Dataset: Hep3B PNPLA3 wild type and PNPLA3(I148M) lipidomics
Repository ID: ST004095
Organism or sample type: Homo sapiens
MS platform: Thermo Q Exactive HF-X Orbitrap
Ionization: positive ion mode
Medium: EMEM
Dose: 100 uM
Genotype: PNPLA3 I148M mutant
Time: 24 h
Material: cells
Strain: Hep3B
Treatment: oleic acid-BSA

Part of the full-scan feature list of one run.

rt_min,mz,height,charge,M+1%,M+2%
21.52,233.226,1.3e6,-,-,-
21.52,628.499,1.1e6,-,-,-
21.52,273.257,9.1e5,-,-,-
21.53,967.611,3.3e6,-,-,-
21.53,999.908,2.5e6,-,-,-
21.53,951.250,2.5e6,-,-,-
21.53,968.633,2.5e6,-,-,-
21.53,243.211,2.1e6,-,-,-
21.53,257.226,1.9e6,-,-,-
21.53,287.273,1.7e6,-,-,-
21.53,239.966,1.5e6,-,-,-
21.53,958.664,1.5e6,-,-,-
21.53,215.179,1.4e6,-,-,-
21.53,282.279,1.2e6,-,-,-
21.53,239.973,1.2e6,-,-,-
21.53,302.789,1.1e6,-,-,-
21.53,217.195,1.0e6,-,-,-
21.53,438.378,9.7e5,-,-,-
21.53,247.242,8.4e5,-,-,-
21.55,1000.923,3.1e6,1,70,-
21.55,998.904,2.5e6,-,-,-
21.55,239.715,2.4e6,-,-,-
21.55,259.242,2.1e6,-,-,-
21.55,1690.468,1.9e6,1,128,-
21.55,239.722,1.8e6,-,-,-
21.55,1925.733,1.8e6,1,109,-
21.55,614.484,1.7e6,-,-,-
21.55,877.805,1.6e6,-,-,-
21.55,1027.911,1.1e6,-,-,-
21.56,700.607,1.6e6,-,-,-
21.56,717.613,1.1e6,-,-,-
21.58,1498.318,2.9e6,-,-,-
21.58,1879.666,2.5e6,-,-,-
21.58,233.462,1.2e6,-,-,-
21.58,915.839,1.2e6,-,-,-
21.59,924.596,5.1e6,-,-,-
21.59,941.241,4.8e6,-,-,-
21.59,974.907,3.4e6,1,88,-
21.59,925.585,3.4e6,-,-,-
21.59,942.260,3.1e6,-,-,-
21.59,1634.482,2.3e6,1,49,-
21.59,1852.651,1.8e6,1,132,100
21.59,233.211,1.7e6,-,-,-
21.59,233.218,1.7e6,-,-,-
21.59,1712.529,1.3e6,-,-,-
21.59,584.473,1.1e6,-,-,-
21.59,703.654,1.0e6,-,-,-
21.61,953.792,6.2e6,1,63,34
21.61,665.598,4.2e6,1,46,-
21.61,967.879,1.8e6,-,-,-
21.61,702.536,1.3e6,-,-,-
21.61,205.407,9.8e5,-,-,-
21.62,556.441,1.1e6,-,-,-
21.62,352.245,1.0e6,-,-,-
21.62,663.638,8.9e5,-,-,-
21.64,1827.640,2.8e6,1,55,-
21.64,1826.639,1.5e6,-,-,-
21.64,659.513,1.1e6,-,-,-
21.64,989.848,1.1e6,-,-,-
21.64,226.959,9.6e5,-,-,-
21.64,686.658,7.8e5,-,-,-
21.64,527.435,7.1e5,-,-,-
21.65,927.776,7.6e6,1,57,25
21.65,577.519,6.0e6,1,43,-
21.65,948.890,5.1e6,1,68,-
21.65,746.657,3.5e6,-,-,-
21.65,914.883,3.5e6,1,68,-
21.65,898.922,3.5e6,-,-,-
21.65,899.910,2.4e6,-,-,-
21.65,1801.620,2.2e6,1,81,-
21.65,226.708,1.3e6,-,-,-
21.65,226.714,1.1e6,-,-,-
21.65,688.634,8.4e5,-,-,-
21.65,672.525,7.3e5,-,-,-
21.65,681.596,5.9e5,-,-,-
21.67,699.603,3.1e6,-,-,-
21.67,644.493,8.7e5,-,-,-
21.67,512.300,7.6e5,-,-,-
21.67,234.097,6.5e5,-,-,-
21.67,725.609,6.4e5,-,-,-
21.68,901.762,4.7e6,1,56,-
21.68,937.863,3.7e6,1,41,-
21.68,551.503,2.8e6,1,42,-
21.68,873.237,2.0e6,-,-,-
21.68,1022.907,1.6e6,-,-,-
21.68,468.389,8.8e5,-,-,-
21.70,920.863,6.6e6,-,-,-
21.70,922.873,3.2e6,1,40,-
21.70,888.526,2.1e6,-,-,-
21.70,968.883,1.3e6,-,-,-
21.70,998.909,9.9e5,-,-,-
21.70,313.143,9.4e5,-,-,-
21.70,565.566,9.0e5,-,-,-
21.70,681.483,7.3e5,-,-,-
21.71,758.681,5.0e6,1,49,-
21.71,1538.476,4.7e6,-,-,-
21.71,680.633,2.9e6,-,-,-
21.71,663.608,2.9e6,-,-,-
21.71,1352.294,2.5e6,1,86,-
21.71,730.660,1.3e6,-,-,-
21.71,509.474,9.5e5,-,-,-
21.73,1332.315,7.6e6,-,-,-
21.73,1331.229,2.9e6,1,92,-
21.73,1317.296,2.4e6,-,-,-
21.74,1309.252,6.2e6,1,80,58
21.74,674.671,3.4e6,-,-,-
21.74,219.760,2.1e6,-,-,-
21.74,482.405,1.4e6,-,-,-
21.76,217.195,5.9e6,-,-,-
21.76,214.463,3.6e6,-,-,-
21.76,386.377,2.4e6,-,-,-
21.76,737.696,2.1e6,1,48,-
21.76,207.211,2.0e6,-,-,-
21.76,219.872,1.7e6,-,-,-
21.76,241.195,1.6e6,-,-,-
21.76,231.211,1.5e6,-,-,-
21.76,218.872,1.4e6,-,-,-
21.76,219.649,1.4e6,-,-,-
21.76,249.257,1.4e6,-,-,-
21.76,302.791,1.2e6,-,-,-
21.77,201.164,7.6e6,1,16,-
21.77,203.179,7.3e6,1,17,-
21.77,219.211,6.8e6,1,22,-
21.77,313.288,5.9e6,1,29,-
21.77,261.257,4.9e6,1,25,-
21.77,651.607,4.8e6,1,61,-
21.77,245.226,4.3e6,-,-,-
21.77,285.257,4.0e6,-,-,-
21.77,221.226,3.6e6,-,-,-
21.77,235.242,3.5e6,-,-,-
21.77,327.304,3.3e6,-,-,-
21.77,299.273,3.2e6,-,-,-
21.77,205.195,3.1e6,-,-,-
21.77,271.242,1.6e6,-,-,-
21.77,329.812,1.1e6,-,-,-
21.79,218.978,4.4e6,-,-,-
21.79,219.089,3.3e6,-,-,-
21.79,218.866,3.0e6,3,49,-
21.79,255.210,2.3e6,-,-,-
21.79,218.984,1.8e6,-,-,-
21.79,329.803,1.3e6,-,-,-
21.79,949.888,1.3e6,-,-,-
21.80,371.434,7.1e6,-,-,-
21.80,367.285,7.0e6,-,-,-
21.80,369.402,2.6e6,-,-,-
21.80,1306.327,2.5e6,-,-,-
21.80,368.280,2.3e6,-,-,-
21.80,372.447,2.1e6,-,-,-
21.80,367.335,1.1e6,-,-,-
21.80,218.198,1.0e6,-,-,-
21.82,1324.178,4.6e6,1,90,-
21.82,673.588,3.8e6,1,53,-
21.83,664.457,2.0e6,-,-,-
21.83,998.910,1.7e6,-,-,-
21.85,1333.248,3.0e6,1,123,63
21.85,1276.190,2.3e6,1,98,-
21.85,680.480,1.8e6,1,51,-
21.85,890.853,1.4e6,1,51,-
21.85,760.673,1.2e6,-,-,-
21.85,537.506,6.0e5,-,-,-
21.86,1300.262,3.0e6,1,96,-
21.86,1397.280,2.7e6,1,111,50
21.86,874.785,1.0e6,-,-,-
21.88,1036.925,7.1e6,1,70,-
21.88,663.453,4.4e6,-,-,-
21.88,1897.745,4.1e6,1,56,-
21.88,1272.155,2.3e6,1,102,-
21.88,301.289,2.0e6,-,-,-
21.88,993.937,1.6e6,1,68,-
21.88,1290.207,1.4e6,1,91,-
21.88,591.570,1.3e6,-,-,-
21.88,512.416,1.2e6,-,-,-
21.88,1033.968,1.1e6,-,-,-
21.89,1931.818,4.5e6,1,140,92
21.89,1034.910,4.2e6,1,86,-
21.89,729.656,4.1e6,1,61,-
21.89,1996.853,3.5e6,1,62,-
21.89,864.837,2.4e6,1,64,-
21.89,1995.853,1.7e6,-,-,-
21.89,658.510,1.4e6,-,-,-
21.89,1423.297,1.1e6,-,-,-
21.89,1005.856,1.1e6,-,-,-
21.89,723.511,1.1e6,-,-,-
21.89,1024.926,1.1e6,-,-,-
21.89,403.232,7.4e5,-,-,-
21.91,767.609,1.8e6,-,-,-
21.91,1377.223,1.2e6,1,84,-
21.91,1613.505,1.1e6,-,-,-
21.91,584.473,8.8e5,-,-,-
21.91,600.468,8.2e5,-,-,-
21.91,452.394,7.7e5,-,-,-
21.91,672.525,7.3e5,-,-,-
21.91,684.658,5.3e5,-,-,-
21.92,1715.558,4.3e6,1,131,85
21.92,1008.894,4.0e6,1,71,-
21.92,967.879,1.3e6,-,-,-
21.92,1281.218,9.1e5,-,-,-
21.92,703.655,8.9e5,-,-,-
21.92,371.315,7.6e5,-,-,-
21.92,350.326,7.3e5,-,-,-
21.92,279.093,4.7e5,-,-,-
21.93,1042.935,6.6e6,1,73,38
21.93,603.534,6.4e6,1,43,-
21.93,1007.840,5.9e6,1,68,33
21.93,1955.788,5.2e6,1,145,67
21.93,683.608,3.8e6,1,60,-
21.93,1411.296,3.1e6,1,123,70
21.93,977.905,2.2e6,-,-,-
21.93,996.040,2.2e6,-,-,-
21.93,274.274,1.8e6,-,-,-
21.93,978.896,1.6e6,-,-,-
21.93,1027.938,1.3e6,-,-,-
21.93,246.723,1.3e6,-,-,-
21.93,717.613,1.1e6,-,-,-
21.93,702.536,1.1e6,1,36,-
21.93,838.821,1.1e6,-,-,-
21.93,540.447,1.1e6,-,-,-
21.93,631.566,1.0e6,-,-,-
21.93,660.601,1.0e6,-,-,-
21.93,256.263,9.7e5,-,-,-
21.93,246.974,9.3e5,-,-,-
21.93,438.379,8.6e5,-,-,-
21.93,644.494,7.9e5,-,-,-
21.93,204.098,7.7e5,-,-,-
21.93,302.794,6.8e5,-,-,-
21.93,686.656,6.4e5,-,-,-
21.93,640.585,5.5e5,-,-,-
21.95,1929.771,5.6e6,1,150,96
21.95,667.613,4.2e6,-,-,-
21.95,665.655,3.8e6,1,49,-
21.95,665.598,3.7e6,1,59,-
21.95,699.603,3.2e6,-,-,-
21.95,1028.960,2.3e6,1,77,-
21.95,1689.543,1.8e6,1,86,-
21.95,526.431,1.6e6,1,42,-
21.95,605.549,1.6e6,-,-,-
21.95,659.598,1.3e6,-,-,-
21.95,1385.282,7.3e5,-,-,-
21.95,674.619,6.9e5,-,-,-
21.95,400.321,5.9e5,-,-,-
21.95,716.551,5.4e5,-,-,-
21.97,577.518,3.9e6,1,34,-
21.97,1626.514,1.1e6,1,75,-
21.97,468.389,6.3e5,-,-,-
21.97,739.573,6.3e5,-,-,-
21.97,240.470,6.2e5,-,-,-
21.97,240.476,5.9e5,-,-,-
21.98,1016.920,4.9e6,1,74,35
21.98,981.823,3.9e6,1,73,-
21.98,371.368,3.7e6,1,28,-
21.98,1903.759,2.5e6,1,150,-
21.98,962.013,1.7e6,-,-,-
21.98,1292.218,8.0e5,-,-,-
21.98,637.624,6.7e5,-,-,-
21.98,571.461,6.0e5,-,-,-
21.98,397.382,5.9e5,-,-,-
21.98,1006.860,5.5e5,-,-,-
22.00,1310.254,5.2e6,1,44,-
22.00,1335.265,4.8e6,1,97,43
22.00,1295.233,3.8e6,1,86,40
22.00,670.650,1.5e6,-,-,-
22.00,1960.857,1.5e6,-,-,-
22.00,1975.874,9.9e5,-,-,-
22.00,394.353,7.3e5,-,-,-
22.00,656.633,6.8e5,-,-,-
22.00,231.093,5.9e5,-,-,-
22.01,1321.249,7.2e6,1,102,69
22.01,661.612,5.1e6,1,46,10
22.01,1347.265,4.9e6,1,96,49
22.01,969.665,1.3e6,-,-,-
22.01,952.244,1.2e6,-,-,-
22.01,551.503,1.1e6,-,-,-
22.01,1033.968,1.1e6,-,-,-
22.01,1877.744,1.1e6,1,142,-
22.01,1599.495,1.1e6,1,122,84
22.01,282.279,1.1e6,-,-,-
22.01,1027.913,9.2e5,-,-,-
22.01,1425.311,8.9e5,1,126,72
22.01,1327.208,7.5e5,-,-,-
22.01,1278.208,6.8e5,-,-,-
22.01,743.676,6.1e5,-,-,-
22.01,420.332,5.9e5,-,-,-
22.01,1326.200,5.2e5,-,-,-
22.03,1437.312,3.6e6,1,126,64
22.03,371.357,3.1e6,-,-,-
22.03,633.581,1.4e6,1,56,-
22.03,726.691,1.1e6,-,-,-
22.03,565.566,1.1e6,-,-,-
22.03,496.421,1.1e6,-,-,-
22.03,943.293,7.6e5,-,-,-
22.03,512.301,7.2e5,-,-,-
22.03,926.578,6.9e5,-,-,-
22.04,985.895,7.3e6,-,-,-
22.04,777.651,3.6e6,1,61,26
22.04,1527.358,2.8e6,1,140,68
22.04,1716.559,1.8e6,-,-,-
22.04,1690.546,1.7e6,1,74,30
22.04,793.626,9.1e5,1,51,-
22.04,257.226,8.2e5,-,-,-
22.04,755.669,8.1e5,-,-,-
22.04,383.331,7.4e5,-,-,-
22.04,1718.567,5.9e5,-,-,-
22.04,606.553,5.5e5,-,-,-
22.05,990.906,3.4e6,1,59,42
22.05,1464.330,9.3e5,-,-,-
22.05,504.041,8.7e5,-,-,-
22.05,352.246,7.4e5,-,-,-
22.05,1880.751,5.5e5,-,-,-
22.05,790.589,4.9e5,-,-,-
22.07,955.808,2.1e6,1,66,31
22.07,760.698,1.4e6,1,54,-
22.07,719.649,1.1e6,-,-,-
22.07,1851.726,8.0e5,1,116,88
22.07,803.667,8.0e5,1,56,-
22.07,916.869,5.3e5,1,75,-
22.07,1048.927,4.8e5,-,-,-
22.08,1064.957,5.1e6,1,71,29
22.08,635.597,2.9e6,1,46,-
22.08,607.566,2.5e6,1,45,-
22.08,734.681,1.6e6,1,67,-
22.08,579.534,1.4e6,1,51,-
22.08,537.535,8.4e5,-,-,-
22.08,1050.943,7.1e5,1,66,-
22.08,1827.721,5.8e5,-,-,-
22.08,878.854,5.2e5,-,-,-
22.10,913.819,6.2e6,1,62,21
22.10,1038.941,4.6e6,1,68,-
22.10,929.792,1.6e6,1,61,-
22.10,965.903,1.4e6,-,-,-
22.10,549.486,5.7e5,-,-,-
22.10,1022.911,5.4e5,-,-,-
22.10,1800.696,5.3e5,-,-,-
22.10,575.503,4.8e5,-,-,-
22.12,748.697,1.2e6,1,55,-
22.12,1024.926,1.1e6,1,73,-
22.12,966.895,9.9e5,-,-,-
22.13,1005.883,1.6e6,1,59,-
22.13,271.151,1.4e6,1,14,-
22.13,1027.938,9.5e5,1,62,-
22.13,992.866,5.8e5,-,-,-
22.13,1300.190,5.4e5,1,73,-
22.13,1056.951,5.4e5,1,89,-
22.14,902.817,6.6e6,1,67,-
22.14,876.801,3.4e6,1,60,-
22.14,1295.235,2.6e6,1,87,48
22.14,979.866,1.8e6,1,65,34
22.14,874.785,1.5e6,1,67,-
22.14,930.847,1.2e6,1,71,-
22.14,1026.941,8.5e5,-,-,-
22.14,848.769,7.8e5,1,68,-
22.14,850.785,7.0e5,1,65,-
22.14,852.799,5.4e5,-,-,-
22.16,1361.280,1.2e6,1,102,61
22.16,1030.936,7.4e5,1,77,-
22.16,944.899,7.0e5,1,67,-
22.19,953.850,9.0e5,1,77,-
22.21,950.902,3.6e6,-,-,-
22.21,1090.974,2.2e6,1,82,34
22.21,675.628,6.0e5,-,-,-
22.22,998.912,1.0e6,-,-,-
22.22,786.711,6.0e5,1,56,-
22.22,681.595,5.2e5,-,-,-
22.24,918.884,4.4e6,1,60,20
22.24,419.315,3.3e6,1,32,-
22.24,725.688,2.2e6,-,-,-
22.24,713.655,7.9e5,1,67,-
22.24,1396.226,7.1e5,1,96,-
22.24,942.884,6.9e5,-,-,-
22.24,659.513,5.6e5,-,-,-
22.24,724.514,5.0e5,-,-,-
22.25,1380.244,4.4e6,1,116,64
22.25,313.289,1.1e6,-,-,-
22.25,725.609,8.1e5,-,-,-
22.25,403.233,7.3e5,-,-,-
22.25,1432.327,5.7e5,-,-,-
22.25,1628.529,5.1e5,-,-,-
22.27,1047.983,7.0e6,1,79,32
22.27,1358.271,4.1e6,1,90,51
22.27,243.211,3.7e6,1,23,-
22.27,257.226,2.9e6,1,22,-
22.27,259.242,2.6e6,1,22,-
22.27,287.273,2.3e6,1,25,-
22.27,215.179,2.3e6,1,19,-
22.27,273.257,1.7e6,-,-,-
22.27,229.195,1.6e6,-,-,-
22.27,201.164,1.6e6,-,-,-
22.27,247.242,1.4e6,-,-,-
22.27,679.637,1.3e6,1,51,-
22.27,233.226,1.3e6,1,22,-
22.27,203.179,1.2e6,-,-,-
22.27,367.284,1.1e6,-,-,-
22.27,217.195,1.0e6,-,-,-
22.27,371.436,9.8e5,-,-,-
22.27,951.906,8.6e5,-,-,-
22.27,717.592,8.3e5,-,-,-
22.27,261.257,7.7e5,-,-,-
22.27,1006.860,7.2e5,-,-,-
22.27,1390.324,6.8e5,-,-,-
22.27,1361.490,6.5e5,-,-,-
22.27,205.195,5.9e5,-,-,-
